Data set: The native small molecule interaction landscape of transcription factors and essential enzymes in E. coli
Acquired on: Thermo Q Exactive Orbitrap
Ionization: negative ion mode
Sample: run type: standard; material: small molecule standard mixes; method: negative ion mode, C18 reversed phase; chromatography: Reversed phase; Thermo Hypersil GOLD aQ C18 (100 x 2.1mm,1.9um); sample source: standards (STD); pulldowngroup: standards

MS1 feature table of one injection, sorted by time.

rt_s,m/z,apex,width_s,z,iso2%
272,395.059,3.9e4,7,-,-
272,395.279,3.7e4,14,-,-
272,401.254,3.4e4,45,-,-
272,439.270,3.1e4,42,-,-
272,197.115,3.1e4,4,-,-
272,443.265,2.9e4,47,-,-
273,697.206,7.6e4,6,-,-
273,467.056,7.4e4,8,-,-
273,521.081,7.3e4,10,-,-
273,481.106,7.3e4,12,-,-
273,381.264,6.9e4,11,-,-
273,393.062,6.9e4,8,-,-
273,383.243,6.3e4,27,-,-
273,353.233,6.3e4,22,-,-
273,691.257,5.7e4,4,-,-
273,343.212,5.6e4,19,-,-
273,397.258,5.1e4,22,-,-
273,441.979,5.0e4,7,-,-
273,309.207,4.8e4,23,-,-
273,493.047,4.6e4,5,-,-
273,175.019,3.8e4,45,-,-
273,266.017,3.8e4,18,-,-
273,341.179,3.5e4,19,-,-
273,593.251,3.4e4,5,-,-
274,381.095,7.8e4,8,-,-
274,249.057,7.8e4,10,-,-
274,383.093,6.5e4,7,-,-
274,389.042,6.5e4,11,-,-
274,307.118,6.3e4,7,-,-
274,605.046,5.5e4,11,-,-
274,931.351,5.0e4,4,-,-
274,179.034,4.9e4,13,-,-
274,505.222,4.5e4,12,-,-
274,239.165,4.4e4,41,-,-
274,316.958,4.3e4,9,-,-
274,473.056,4.0e4,6,-,-
274,395.113,3.9e4,9,-,-
274,455.265,3.6e4,38,-,-
274,199.006,3.6e4,283,-,-
274,177.902,3.5e4,118,-,-
274,222.009,3.5e4,20,-,-
274,509.093,3.4e4,10,-,-
275,441.106,7.5e4,8,-,-
275,315.254,6.5e4,34,-,-
275,409.129,5.3e4,8,-,-
275,655.029,4.6e4,7,-,-
275,223.006,3.4e4,127,-,-
275,511.058,2.9e4,7,-,-
276,387.044,6.7e4,12,-,-
276,538.062,4.4e4,9,-,-
276,457.280,3.0e4,51,-,-
276,193.014,2.9e4,11,-,-
276,178.999,2.9e4,162,-,-
276,159.891,2.6e4,9,-,-
276,195.810,2.4e4,38,-,-
277,339.067,6.7e4,5,-,-
277,333.119,6.2e4,6,-,-
277,479.054,5.6e4,5,-,-
277,204.017,5.1e4,145,-,-
277,191.014,4.5e4,100,-,-
277,315.217,4.0e4,10,-,-
277,413.290,3.5e4,26,-,-
277,307.041,3.4e4,54,-,-
277,238.912,3.2e4,16,-,-
277,220.026,3.1e4,43,-,-
277,174.023,2.5e4,40,-,-
277,159.007,2.5e4,47,-,-
277,369.228,2.3e4,12,-,-
278,281.212,2.7e4,51,-,-
278,252.928,2.6e4,95,-,-
278,314.241,2.5e4,22,-,-
278,329.197,1.9e4,22,-,-
279,205.013,6.6e4,151,-,-
279,477.191,5.5e4,9,-,-
279,183.138,4.6e4,23,-,-
279,285.040,2.8e4,86,-,-
279,438.848,2.8e4,34,-,-
279,226.934,2.7e4,68,-,-
279,164.838,2.4e4,64,-,-
279,179.014,2.1e4,11,-,-
279,513.306,1.9e4,7,-,-
280,399.275,5.2e4,33,-,-
280,325.164,4.4e4,11,-,-
280,515.149,3.7e4,6,-,-
280,310.923,3.6e4,43,-,-
280,407.279,3.1e4,7,-,-
280,230.147,2.7e4,42,-,-
280,371.244,2.7e4,47,-,-
280,324.939,2.6e4,82,-,-
280,324.898,2.6e4,64,-,-
280,335.222,2.4e4,13,-,-
280,373.223,2.4e4,20,-,-
280,333.192,2.0e4,6,-,-
280,295.191,1.8e4,14,-,-
281,290.934,3.4e4,86,-,-
281,248.041,3.0e4,78,-,-
281,493.223,2.9e4,7,-,-
281,176.959,2.8e4,104,-,-
281,489.192,2.5e4,6,-,-
281,292.914,2.1e4,39,-,-
281,717.230,2.1e4,4,-,-
281,154.946,2.0e4,54,-,-
282,329.269,7.0e4,7,-,-
282,427.306,3.3e4,51,-,-
282,229.942,2.2e4,51,-,-
284,275.057,2.9e4,71,-,-
284,288.034,2.7e4,40,-,-
285,376.878,6.0e4,68,-,-
285,369.084,4.2e4,6,-,-
285,291.068,2.8e4,5,-,-
285,459.296,1.6e4,8,-,-
286,239.126,5.9e4,6,-,-
286,369.264,5.4e4,66,-,-
286,291.160,3.6e4,18,-,-
286,284.231,2.3e4,11,-,-
286,340.916,2.2e4,51,-,-
286,216.853,1.9e4,29,-,-
286,507.280,1.7e4,12,-,-
286,415.198,1.6e4,10,-,-
286,287.038,1.5e4,8,-,-
288,305.048,3.4e4,56,-,-
288,315.196,2.9e4,10,-,-
288,273.189,2.0e4,22,-,-
288,153.868,1.6e4,23,-,-
288,310.024,1.5e4,10,-,-
289,532.969,7.5e4,4,-,-
289,462.229,6.1e4,4,-,-
289,363.087,5.3e4,11,-,-
289,598.981,4.0e4,4,-,-
289,296.882,2.8e4,68,-,-
289,190.014,2.3e4,10,-,-
289,273.207,2.0e4,9,-,-
290,210.958,2.4e4,80,-,-
290,159.844,1.5e4,10,-,-
291,276.919,7.9e4,67,-,-
291,328.890,2.9e4,79,-,-
291,275.165,1.9e4,7,-,-
291,189.022,1.6e4,7,-,-
291,184.876,1.5e4,14,-,-
292,197.154,4.8e4,24,-,-
292,434.872,3.6e4,70,-,-
292,262.937,2.9e4,77,-,-
292,268.886,2.6e4,62,-,-
292,418.894,2.6e4,69,-,-
292,643.194,2.0e4,4,-,-
292,438.877,1.9e4,20,-,-
292,343.285,1.9e4,13,-,-
292,179.841,1.5e4,8,-,-
293,313.181,7.0e4,7,-,-
293,326.902,3.0e4,61,-,-
293,490.856,2.2e4,51,-,-
293,349.242,2.0e4,22,-,-
293,479.225,1.7e4,7,-,-
293,339.920,1.4e4,12,-,-
294,409.296,4.0e4,62,-,-
294,246.150,2.1e4,19,-,-
294,296.231,2.0e4,4,-,-
294,314.908,1.7e4,17,-,-
295,256.910,4.6e4,49,-,-
295,187.939,2.1e4,50,-,-
295,337.199,1.7e4,9,-,-
295,423.274,1.5e4,5,-,-
296,401.180,4.8e4,7,-,-
296,427.200,2.6e4,10,-,-
296,574.824,2.1e4,40,-,-
297,365.231,5.1e4,8,-,-
297,216.038,3.2e4,72,-,-
297,308.891,2.4e4,53,-,-
297,463.218,1.7e4,20,-,-
298,422.884,6.3e4,73,-,-
298,366.849,1.8e4,19,-,-
298,433.208,1.6e4,13,-,-
298,176.983,1.6e4,11,-,-
298,299.113,1.5e4,12,-,-
300,447.167,7.6e4,4,-,-
300,294.885,7.6e4,77,-,-
300,224.938,6.4e4,95,-,-
300,365.270,4.3e4,19,-,-
300,205.159,3.9e4,5,-,-
300,266.890,1.7e4,23,-,-
300,387.166,1.7e4,14,-,-
300,499.328,1.7e4,26,-,-
300,453.322,1.6e4,13,-,-
300,278.907,1.6e4,20,-,-
301,166.923,7.7e4,102,-,-
301,405.267,3.4e4,40,-,-
301,344.867,2.7e4,49,-,-
301,240.910,2.6e4,81,-,-
301,209.961,2.0e4,32,-,-
301,250.920,2.0e4,14,-,-
301,209.154,1.9e4,11,-,-
301,324.863,1.8e4,25,-,-
302,387.287,3.2e4,17,-,-
302,329.128,3.1e4,8,-,-
302,260.902,2.7e4,74,-,-
303,300.262,3.0e4,9,-,-
303,309.243,2.4e4,54,-,-
303,399.202,1.6e4,24,-,-
304,253.142,4.5e4,8,-,-
304,446.905,1.9e4,10,-,-
